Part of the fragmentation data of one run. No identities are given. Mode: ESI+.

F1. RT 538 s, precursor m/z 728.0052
# mz, rel_int
728.007, 1000
726.501, 399
725.566, 221
725.495, 605
725.156, 303
724.810, 200
724.573, 204
708.579, 286
706.497, 106
705.151, 121
698.461, 190
695.002, 96
686.436, 108
685.431, 143
590.837, 96
547.534, 106
546.578, 117
546.519, 213
528.516, 133
430.912, 125
401.232, 100
365.126, 98
359.232, 106
280.259, 96
265.965, 102
262.249, 147
226.952, 112
161.086, 96

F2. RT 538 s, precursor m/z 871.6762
# mz, rel_int
871.677, 1000
869.656, 314
867.600, 153
841.081, 124
834.049, 121
816.540, 124
605.896, 129
600.895, 136
587.411, 121
571.462, 200
567.007, 126
566.885, 193
502.976, 119
469.927, 171
469.279, 124
430.910, 495
421.048, 129
390.059, 119
362.926, 168
304.982, 121
288.150, 121
275.773, 141
265.958, 166
256.124, 144
226.954, 453
157.045, 116
107.972, 136
49.951, 121

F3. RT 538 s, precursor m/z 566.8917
# mz, rel_int
565.384, 74
565.318, 116
564.916, 99
564.430, 226
563.518, 85
563.430, 141
526.287, 76
430.911, 81
411.355, 99
388.317, 76
365.143, 72
362.923, 329
294.928, 179
293.150, 74
267.166, 90
266.968, 76
265.959, 78
259.077, 90
251.129, 76
239.960, 83
236.976, 79
234.250, 90
227.947, 81
226.951, 1000
225.105, 79
158.963, 547
141.013, 81
90.977, 72

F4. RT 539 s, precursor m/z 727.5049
# mz, rel_int
727.506, 1000
725.834, 43
725.512, 68
725.174, 128
724.986, 35
724.834, 74
724.584, 32
724.507, 35
724.240, 29
724.005, 39
723.571, 32
723.510, 30
705.811, 31
703.710, 33
690.993, 29
686.439, 88
685.431, 105
659.464, 40
623.607, 32
473.164, 29
447.298, 28
337.101, 30
265.957, 42
262.254, 58
251.758, 28
235.128, 29
215.128, 28
129.989, 51

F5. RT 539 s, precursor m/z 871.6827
# mz, rel_int
871.688, 1000
869.669, 275
869.615, 233
868.684, 191
868.122, 168
812.620, 131
803.595, 126
788.177, 129
679.789, 134
602.427, 131
598.403, 129
588.399, 121
559.510, 129
446.290, 136
437.188, 121
430.916, 131
427.298, 153
391.221, 129
356.119, 126
313.198, 121
280.975, 124
228.949, 153
226.950, 398
195.068, 136
172.064, 141
158.963, 198
139.081, 153
129.985, 119

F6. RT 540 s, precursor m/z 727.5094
# mz, rel_int
727.506, 1000
725.854, 24
725.763, 17
725.584, 15
725.514, 24
725.172, 39
724.840, 60
724.723, 16
724.034, 16
720.825, 15
719.849, 16
711.519, 21
705.487, 28
700.518, 15
690.975, 32
687.440, 18
686.443, 20
685.428, 71
591.497, 21
445.250, 17
430.256, 15
415.033, 16
359.224, 15
323.262, 14
314.030, 18
309.983, 17
231.109, 19
226.951, 45

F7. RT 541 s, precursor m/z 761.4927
# mz, rel_int
759.542, 232
758.879, 145
758.567, 153
758.530, 219
758.058, 135
757.575, 211
757.528, 176
741.245, 150
729.509, 165
728.509, 476
728.007, 659
727.501, 1000
678.458, 125
605.894, 186
501.285, 125
498.084, 135
430.898, 237
420.915, 142
420.887, 127
411.992, 127
321.137, 130
293.284, 135
265.966, 137
226.954, 435
211.154, 155
158.973, 171
129.981, 127
109.097, 155

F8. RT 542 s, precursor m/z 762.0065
# mz, rel_int
760.208, 69
759.573, 259
759.516, 71
759.024, 63
758.581, 202
729.482, 70
728.517, 335
728.011, 699
727.823, 67
727.508, 1000
627.400, 72
501.277, 77
491.896, 66
474.933, 63
447.271, 99
421.253, 65
393.226, 65
362.955, 76
362.923, 79
339.211, 62
300.907, 70
295.222, 72
265.961, 118
262.105, 62
251.129, 63
226.949, 126
217.076, 76
184.075, 75

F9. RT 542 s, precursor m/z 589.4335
# mz, rel_int
589.438, 1000
587.552, 125
586.942, 125
540.204, 113
495.201, 128
405.224, 145
387.094, 101
375.192, 122
361.152, 99
350.998, 139
335.220, 177
333.204, 110
331.216, 136
331.187, 101
324.652, 96
307.184, 125
281.298, 99
265.957, 128
249.160, 96
249.114, 116
226.986, 101
226.965, 122
218.196, 122
216.929, 122
190.089, 113
165.050, 142
158.961, 125
153.094, 125

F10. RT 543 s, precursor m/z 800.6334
# mz, rel_int
800.630, 1000
798.901, 226
798.547, 200
798.071, 166
797.575, 254
797.116, 169
780.307, 149
779.479, 180
768.509, 160
765.645, 157
732.487, 146
658.523, 157
656.463, 143
649.400, 169
600.417, 171
566.906, 171
479.142, 143
469.523, 154
430.918, 209
392.063, 137
390.851, 157
362.927, 314
327.050, 140
266.004, 166
265.962, 289
249.152, 157
226.951, 674
158.961, 231

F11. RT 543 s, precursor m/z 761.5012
# mz, rel_int
761.511, 135
759.543, 165
758.575, 118
757.765, 64
757.588, 127
757.530, 64
741.146, 58
729.508, 95
729.014, 153
728.504, 461
728.006, 709
727.503, 1000
727.046, 61
726.506, 83
726.440, 60
709.476, 65
705.821, 60
673.865, 62
647.872, 60
628.427, 59
615.696, 66
447.273, 59
409.268, 68
352.908, 64
226.950, 169
216.928, 93
129.985, 76
119.123, 57

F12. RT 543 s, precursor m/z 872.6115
# mz, rel_int
872.613, 1000
870.657, 174
870.597, 215
869.651, 317
869.622, 317
868.633, 148
829.049, 151
772.926, 343
712.496, 148
702.860, 180
634.874, 169
627.466, 148
622.867, 148
575.300, 166
566.889, 294
559.514, 169
537.914, 177
502.664, 160
469.915, 174
430.919, 445
401.932, 177
362.929, 360
301.247, 151
265.957, 180
233.113, 151
226.954, 401
136.992, 148
112.102, 154

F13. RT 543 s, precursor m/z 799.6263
# mz, rel_int
799.620, 1000
796.870, 89
796.546, 92
767.531, 82
735.467, 92
733.535, 108
660.460, 96
576.460, 89
559.521, 133
538.487, 79
528.306, 94
518.284, 84
488.196, 79
430.915, 79
402.468, 94
343.212, 97
337.939, 113
335.229, 82
326.893, 82
318.971, 91
226.985, 101
226.954, 334
205.098, 79
197.974, 86
191.026, 91
158.962, 175
129.997, 99
129.981, 134

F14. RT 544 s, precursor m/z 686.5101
# mz, rel_int
683.478, 368
682.971, 134
680.602, 131
668.096, 155
667.479, 128
667.125, 240
666.678, 147
655.680, 183
643.678, 128
572.161, 144
543.478, 128
487.001, 125
441.302, 125
415.287, 155
403.248, 333
402.233, 327
401.229, 1000
391.227, 150
377.224, 188
355.263, 136
347.221, 125
320.874, 134
315.182, 142
304.965, 139
265.960, 221
265.139, 191
232.191, 136
129.049, 125

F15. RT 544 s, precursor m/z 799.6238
# mz, rel_int
799.626, 1000
797.608, 139
795.561, 165
791.065, 111
778.193, 117
733.527, 117
729.522, 143
728.515, 105
727.520, 159
700.984, 125
660.490, 119
637.502, 105
547.335, 137
515.296, 173
397.200, 105
318.928, 109
293.133, 109
269.149, 103
252.870, 113
226.951, 250
197.977, 125
184.974, 105
184.887, 103
174.088, 111
167.135, 105
158.965, 157
129.994, 127
71.053, 105

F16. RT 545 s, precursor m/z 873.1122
# mz, rel_int
873.108, 1000
871.486, 135
870.724, 132
870.663, 185
870.630, 325
870.562, 152
870.137, 155
869.666, 142
869.604, 203
810.612, 135
785.599, 142
740.134, 142
673.854, 160
616.422, 175
559.525, 170
469.924, 162
430.919, 183
421.314, 155
401.932, 358
365.124, 241
363.934, 160
362.923, 310
317.928, 140
266.023, 152
265.964, 175
227.960, 135
226.952, 576
158.965, 129

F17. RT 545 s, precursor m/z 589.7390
# mz, rel_int
589.737, 1000
587.474, 139
587.418, 525
586.403, 173
578.720, 151
546.407, 127
485.270, 136
417.218, 133
405.178, 151
401.930, 148
397.240, 151
367.088, 160
365.127, 222
353.059, 176
317.006, 127
305.194, 130
304.976, 142
294.227, 136
289.167, 133
279.155, 136
265.953, 127
261.145, 210
252.876, 148
247.123, 127
226.961, 133
218.906, 136
158.963, 139
120.990, 167

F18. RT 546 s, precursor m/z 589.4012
# mz, rel_int
589.405, 1000
587.539, 276
587.504, 228
587.423, 172
587.158, 196
584.919, 148
570.058, 236
552.356, 196
549.956, 164
515.362, 164
493.188, 176
487.381, 160
365.136, 184
349.000, 144
321.135, 148
305.168, 188
293.165, 168
277.215, 180
265.963, 216
263.188, 148
263.133, 200
245.031, 156
227.064, 156
226.953, 180
197.976, 160
181.942, 144
158.967, 164
98.928, 192

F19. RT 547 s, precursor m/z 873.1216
# mz, rel_int
873.117, 1000
871.571, 92
871.525, 62
870.659, 140
870.644, 90
869.666, 88
869.629, 69
869.539, 72
868.651, 69
828.202, 70
801.629, 67
784.635, 67
614.408, 79
605.904, 76
559.514, 126
469.926, 92
430.910, 61
418.224, 67
401.939, 102
362.921, 71
337.854, 61
325.925, 69
289.991, 61
267.155, 61
265.963, 184
226.952, 324
129.982, 62
121.100, 63

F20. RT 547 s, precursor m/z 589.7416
# mz, rel_int
589.739, 1000
587.752, 121
587.470, 195
587.432, 187
543.829, 107
525.138, 121
509.350, 110
441.763, 146
395.141, 124
386.176, 110
376.287, 115
365.140, 187
343.974, 151
337.050, 107
302.178, 104
295.151, 121
265.964, 113
250.197, 129
249.167, 151
237.002, 137
226.995, 151
226.954, 137
211.120, 102
173.154, 104

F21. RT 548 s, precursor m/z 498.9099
# mz, rel_int
497.367, 90
496.308, 105
480.318, 81
457.358, 76
452.387, 69
435.259, 79
431.273, 109
430.043, 95
429.235, 74
417.911, 67
378.253, 112
366.133, 105
365.144, 114
362.930, 74
323.242, 121
321.168, 86
279.186, 100
265.183, 74
227.955, 71
226.952, 1000
223.123, 131
216.192, 79
198.994, 93
161.077, 64
158.965, 395
156.961, 64
149.923, 81
114.137, 117

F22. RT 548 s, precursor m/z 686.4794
# mz, rel_int
686.483, 1000
684.482, 178
683.980, 149
683.151, 164
681.837, 170
669.437, 167
667.175, 143
667.126, 231
666.816, 158
628.776, 161
621.519, 234
619.499, 178
571.457, 140
476.347, 149
431.314, 178
403.341, 161
403.241, 155
402.232, 325
401.233, 588
393.264, 146
377.223, 202
373.296, 152
361.246, 149
332.194, 152
323.242, 143
226.956, 263
197.977, 140
158.959, 149

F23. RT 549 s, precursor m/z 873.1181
# mz, rel_int
873.115, 1000
871.615, 145
871.253, 93
871.099, 108
870.781, 82
869.674, 303
869.631, 145
852.242, 74
827.892, 68
745.547, 66
735.433, 83
702.863, 76
673.876, 93
650.444, 76
627.879, 66
585.435, 70
559.515, 84
559.359, 85
537.920, 99
430.910, 176
401.930, 104
362.930, 182
321.185, 66
295.246, 75
294.976, 66
265.958, 153
226.950, 146
171.046, 76

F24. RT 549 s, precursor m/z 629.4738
# mz, rel_int
627.584, 162
627.500, 153
620.228, 121
614.127, 148
610.938, 128
610.083, 111
560.387, 138
519.049, 114
516.876, 126
467.031, 116
424.883, 111
420.720, 157
376.263, 126
373.243, 116
347.208, 143
340.365, 116
319.193, 107
318.176, 126
317.174, 1000
313.073, 123
303.198, 123
285.071, 104
271.142, 140
226.957, 150
191.031, 223
170.090, 145
158.962, 261
123.049, 119

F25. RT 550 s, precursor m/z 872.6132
# mz, rel_int
872.611, 1000
870.786, 46
870.682, 89
869.804, 50
869.758, 67
869.637, 107
856.056, 49
846.587, 41
812.869, 40
805.600, 49
734.799, 42
566.888, 71
498.899, 53
469.922, 46
468.027, 50
441.952, 42
431.926, 63
430.910, 135
401.929, 70
375.861, 40
362.991, 39
362.929, 79
294.938, 95
265.960, 107
227.953, 56
226.951, 146
188.072, 42
158.964, 71

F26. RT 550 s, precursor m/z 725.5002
# mz, rel_int
725.510, 1000
723.567, 226
723.499, 155
723.159, 179
722.570, 173
721.496, 176
720.125, 176
707.798, 173
705.814, 247
705.124, 185
698.718, 158
692.901, 170
687.431, 161
686.441, 324
685.433, 345
661.506, 155
573.894, 158
559.372, 161
551.215, 161
365.137, 208
362.923, 298
357.302, 164
321.255, 185
301.206, 164
265.961, 176
262.265, 152
226.955, 387
159.967, 158

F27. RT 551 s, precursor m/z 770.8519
# mz, rel_int
769.020, 214
768.256, 135
767.581, 159
767.567, 145
767.540, 255
767.526, 159
767.056, 123
750.383, 137
746.846, 123
745.852, 147
734.508, 133
726.473, 123
704.607, 120
701.575, 125
563.198, 142
498.905, 405
489.273, 135
469.932, 166
435.173, 135
431.922, 190
430.910, 525
362.925, 508
361.150, 137
351.048, 149
327.078, 125
265.961, 183
226.951, 1000
224.169, 123

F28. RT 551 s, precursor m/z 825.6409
# mz, rel_int
825.632, 708
823.545, 835
822.604, 305
822.416, 323
821.879, 354
800.011, 281
781.480, 311
757.634, 305
691.718, 293
690.437, 281
583.452, 281
552.850, 293
488.794, 317
441.334, 281
430.907, 659
418.936, 396
401.961, 348
401.918, 317
389.938, 281
370.965, 311
352.895, 585
351.041, 427
336.060, 281
285.167, 287
283.906, 299
265.960, 537
226.954, 1000
217.101, 293

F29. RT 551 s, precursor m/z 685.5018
# mz, rel_int
685.495, 207
683.986, 82
683.526, 84
683.469, 75
683.133, 153
682.554, 109
667.453, 62
667.129, 114
621.767, 72
618.455, 61
528.399, 72
431.341, 65
430.272, 87
403.241, 125
402.233, 257
401.325, 64
401.229, 1000
401.142, 79
399.209, 144
395.380, 65
371.255, 70
361.254, 72
262.011, 65
226.951, 86
216.932, 61
151.969, 86
130.965, 61
64.969, 61

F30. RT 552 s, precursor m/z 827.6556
# mz, rel_int
827.660, 1000
825.642, 259
825.209, 128
823.629, 177
823.576, 116
765.010, 112
738.552, 118
703.474, 143
690.011, 175
689.452, 105
650.493, 107
587.553, 107
574.349, 158
559.896, 107
501.864, 112
484.063, 105
481.398, 114
460.351, 109
459.131, 116
376.182, 105
362.921, 135
353.053, 107
277.126, 112
268.971, 112
265.975, 152
197.987, 105
158.962, 103
77.886, 128

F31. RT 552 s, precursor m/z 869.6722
# mz, rel_int
868.129, 583
868.076, 344
867.810, 556
867.706, 503
867.642, 563
867.632, 384
867.606, 881
867.122, 702
851.248, 331
696.120, 344
675.473, 391
531.448, 338
498.904, 371
475.279, 344
459.900, 490
430.922, 623
420.879, 490
402.973, 371
401.274, 358
391.905, 377
365.139, 358
362.922, 1000
306.977, 377
265.966, 470
227.948, 563
226.953, 464
176.147, 364
130.004, 391

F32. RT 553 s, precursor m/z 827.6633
# mz, rel_int
827.656, 1000
825.658, 226
825.622, 204
791.046, 116
775.255, 129
770.815, 101
727.505, 172
693.004, 110
690.018, 118
689.538, 114
689.475, 129
613.428, 101
587.757, 101
569.362, 101
555.315, 103
546.861, 108
545.344, 105
525.652, 114
500.387, 125
469.924, 157
362.943, 159
312.025, 112
291.201, 110
265.960, 170
257.142, 120
240.801, 105
226.954, 525
158.966, 230

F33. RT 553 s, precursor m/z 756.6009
# mz, rel_int
756.604, 1000
754.605, 242
752.484, 198
741.746, 220
739.819, 190
728.011, 310
727.509, 325
719.990, 194
669.092, 179
625.519, 172
617.542, 186
565.071, 179
501.298, 175
473.258, 168
430.918, 261
420.904, 194
369.166, 220
365.134, 425
362.945, 276
361.250, 179
352.893, 164
337.145, 175
283.044, 168
280.127, 224
266.992, 194
265.960, 671
226.956, 481
129.991, 183

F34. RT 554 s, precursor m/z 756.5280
# mz, rel_int
756.529, 1000
755.018, 174
754.641, 165
754.569, 144
753.274, 140
753.177, 198
735.476, 126
732.271, 123
728.013, 293
727.498, 126
721.467, 123
711.382, 126
711.149, 119
686.116, 119
676.814, 147
649.455, 170
587.347, 144
498.911, 205
480.378, 123
471.313, 133
362.922, 128
265.965, 198
226.951, 507
197.974, 126
197.890, 119
161.056, 128
158.964, 130
129.985, 179

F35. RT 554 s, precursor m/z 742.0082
# mz, rel_int
742.001, 795
739.582, 222
739.515, 556
739.020, 338
738.595, 239
738.514, 303
727.956, 252
721.522, 227
686.121, 278
676.452, 209
668.464, 209
667.457, 218
485.286, 256
470.152, 209
469.929, 372
440.939, 312
430.920, 291
401.940, 402
362.927, 372
333.947, 239
294.938, 282
265.964, 410
265.218, 205
226.950, 1000
222.978, 209
161.885, 209
158.968, 205
129.987, 321

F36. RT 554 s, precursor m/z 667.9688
# mz, rel_int
667.977, 233
665.975, 320
665.475, 345
665.137, 181
664.963, 190
664.462, 151
648.080, 175
647.425, 157
623.510, 145
599.413, 166
499.013, 151
469.935, 151
430.916, 269
381.213, 148
365.128, 287
362.917, 193
337.120, 157
333.202, 169
326.208, 139
324.003, 142
311.294, 151
299.725, 148
295.010, 148
291.095, 154
265.962, 387
226.951, 1000
158.965, 381
129.986, 384

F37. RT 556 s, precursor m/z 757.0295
# mz, rel_int
757.031, 1000
755.527, 313
755.197, 57
754.565, 61
754.530, 59
753.563, 60
753.153, 45
753.057, 47
747.102, 56
736.147, 60
731.816, 49
727.503, 112
724.540, 46
712.368, 53
667.927, 45
583.750, 83
556.831, 55
469.916, 70
430.918, 88
365.136, 73
362.931, 118
313.092, 45
265.963, 109
243.940, 48
226.951, 194
216.925, 51
158.963, 75
65.966, 46

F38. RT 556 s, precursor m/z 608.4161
# mz, rel_int
608.419, 1000
606.730, 89
606.500, 162
606.459, 245
605.486, 155
605.451, 255
590.737, 86
590.068, 82
589.742, 130
589.402, 100
553.383, 88
370.973, 108
339.037, 84
336.173, 95
323.154, 80
283.260, 86
270.060, 80
267.196, 89
267.154, 151
265.959, 263
260.237, 86
226.952, 162
221.971, 84
197.978, 93
195.096, 95
132.983, 84
130.115, 106
129.983, 150

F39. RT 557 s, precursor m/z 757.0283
# mz, rel_int
757.028, 1000
755.521, 71
755.009, 24
754.831, 43
754.572, 32
754.505, 26
754.041, 28
753.520, 36
753.039, 26
747.517, 26
740.549, 32
736.847, 25
736.499, 26
705.825, 28
699.468, 28
698.012, 27
654.870, 27
617.765, 24
486.913, 36
469.923, 37
467.312, 27
277.145, 26
266.977, 28
265.966, 43
226.948, 32
217.078, 50
216.926, 24
158.960, 37

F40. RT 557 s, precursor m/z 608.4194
# mz, rel_int
608.417, 1000
606.432, 125
605.520, 125
590.407, 227
589.734, 282
589.409, 255
566.567, 116
541.129, 108
517.207, 116
492.678, 108
473.237, 133
468.796, 144
449.340, 155
395.197, 141
369.327, 127
365.193, 127
348.174, 141
327.234, 183
327.198, 111
274.905, 119
267.158, 111
266.968, 100
265.974, 100
257.070, 147
218.209, 133
203.903, 144
158.961, 241
129.985, 274

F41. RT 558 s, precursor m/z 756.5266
# mz, rel_int
756.529, 1000
754.825, 16
754.482, 20
754.011, 28
753.596, 23
753.040, 15
747.016, 15
732.473, 15
724.845, 19
612.342, 18
485.279, 20
430.903, 19
401.935, 18
362.923, 17
352.903, 36
351.202, 18
337.300, 15
265.960, 28
259.202, 16
249.143, 18
243.945, 15
226.982, 15
226.950, 53
221.959, 15
159.068, 15
101.059, 15
99.867, 17
76.073, 15

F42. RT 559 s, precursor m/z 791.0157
# mz, rel_int
789.207, 80
789.071, 135
788.598, 98
788.556, 382
788.513, 100
787.584, 163
787.544, 208
772.065, 107
759.563, 100
758.538, 103
758.032, 79
757.530, 315
757.034, 483
756.528, 1000
752.248, 77
724.123, 83
434.013, 83
430.907, 116
363.948, 82
362.923, 110
339.184, 85
294.947, 134
272.202, 77
265.961, 135
226.949, 201
158.963, 104
129.988, 76
95.883, 82

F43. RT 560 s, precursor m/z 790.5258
# mz, rel_int
788.576, 111
787.567, 114
786.551, 85
764.533, 71
758.534, 74
758.034, 196
757.534, 519
757.031, 689
756.535, 1000
756.430, 73
744.522, 73
726.889, 71
595.388, 90
585.411, 73
557.796, 79
476.985, 80
448.310, 80
447.893, 77
430.905, 76
401.929, 146
320.861, 83
297.073, 73
268.974, 71
266.966, 74
226.956, 323
225.049, 91
217.031, 76
203.028, 71

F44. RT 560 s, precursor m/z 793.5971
# mz, rel_int
793.603, 834
791.556, 102
789.527, 204
783.091, 111
781.962, 100
767.027, 104
760.031, 117
758.030, 260
757.533, 381
757.030, 468
756.527, 1000
720.603, 100
716.717, 102
630.541, 106
587.689, 106
572.583, 115
554.351, 104
533.348, 153
520.354, 102
507.233, 100
482.304, 183
403.269, 98
369.226, 98
362.925, 100
357.066, 109
265.973, 143
226.955, 253
158.965, 160

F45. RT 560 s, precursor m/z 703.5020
# mz, rel_int
703.495, 567
701.983, 86
701.490, 231
700.509, 105
685.996, 91
677.771, 89
661.490, 85
633.535, 80
629.063, 85
575.379, 86
566.925, 85
523.315, 85
498.921, 118
430.917, 400
397.269, 77
365.136, 422
362.967, 107
362.927, 248
361.881, 89
361.181, 86
354.112, 99
265.959, 144
259.097, 83
228.958, 89
226.952, 1000
195.811, 83
192.959, 86
158.964, 111

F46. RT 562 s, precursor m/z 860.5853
# mz, rel_int
858.676, 90
857.662, 254
857.583, 88
830.577, 73
826.527, 78
822.812, 85
817.340, 73
807.580, 79
795.596, 85
794.608, 260
793.607, 429
792.716, 79
792.596, 1000
791.107, 82
757.653, 88
731.447, 93
719.521, 93
719.007, 91
689.474, 79
475.357, 78
390.281, 79
337.104, 88
304.973, 94
293.138, 81
287.982, 82
226.949, 88
203.053, 82
197.974, 75

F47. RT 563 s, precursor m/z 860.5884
# mz, rel_int
858.672, 145
858.099, 122
857.671, 533
857.603, 117
822.547, 91
814.559, 114
795.607, 163
793.601, 574
792.604, 1000
719.014, 91
718.521, 111
718.492, 86
610.914, 96
579.409, 82
528.383, 85
483.329, 104
408.500, 90
393.254, 85
290.204, 93
265.971, 114
256.947, 85
243.057, 85
226.953, 243
159.991, 90
159.001, 85
158.962, 129
151.965, 91
129.987, 207

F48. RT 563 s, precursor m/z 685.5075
# mz, rel_int
685.500, 521
683.509, 96
682.566, 102
682.491, 100
681.749, 98
621.477, 128
573.965, 103
547.327, 88
461.394, 90
414.305, 100
403.246, 122
402.233, 242
401.229, 1000
400.221, 96
399.213, 241
361.229, 137
331.220, 86
294.942, 86
279.113, 88
265.954, 107
249.154, 111
243.059, 107
226.984, 88
226.953, 226
197.985, 98
162.108, 86
158.961, 109
129.986, 130

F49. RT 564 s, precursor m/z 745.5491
# mz, rel_int
745.549, 474
744.049, 298
743.837, 351
743.551, 996
742.582, 281
741.507, 333
738.047, 263
730.245, 237
724.512, 241
566.903, 324
508.951, 289
469.911, 259
444.282, 263
430.916, 241
362.928, 346
337.102, 1000
336.193, 298
333.947, 241
265.964, 316
232.214, 254
226.957, 526
214.155, 425
200.945, 254
185.148, 298
173.150, 237
158.965, 312
137.107, 250
115.108, 368

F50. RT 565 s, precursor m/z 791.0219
# mz, rel_int
789.031, 49
788.591, 141
788.553, 63
788.042, 60
787.547, 49
765.183, 48
760.066, 45
758.984, 63
758.523, 98
758.029, 293
757.526, 393
757.027, 776
756.525, 1000
755.495, 70
721.566, 46
712.567, 54
647.133, 45
447.883, 82
400.767, 46
378.069, 46
362.917, 85
265.958, 148
246.198, 46
233.098, 58
226.950, 191
202.993, 46
129.985, 91
109.068, 54

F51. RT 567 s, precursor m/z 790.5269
# mz, rel_int
790.529, 92
788.561, 110
787.603, 134
787.564, 99
787.071, 80
786.549, 110
768.173, 81
767.209, 88
760.548, 115
758.536, 172
758.027, 123
757.532, 577
757.170, 99
757.024, 871
756.521, 1000
551.373, 92
483.270, 83
469.914, 102
448.013, 86
447.892, 124
401.925, 105
362.925, 137
319.184, 88
318.208, 81
267.153, 94
266.020, 91
226.949, 244
147.997, 86

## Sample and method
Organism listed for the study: Homo sapiens
Acquired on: maXis
Study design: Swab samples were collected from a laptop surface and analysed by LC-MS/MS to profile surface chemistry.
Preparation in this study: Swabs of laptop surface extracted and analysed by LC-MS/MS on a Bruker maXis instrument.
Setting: laptop surface
Material: laptop surface swab
Data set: laptop v3
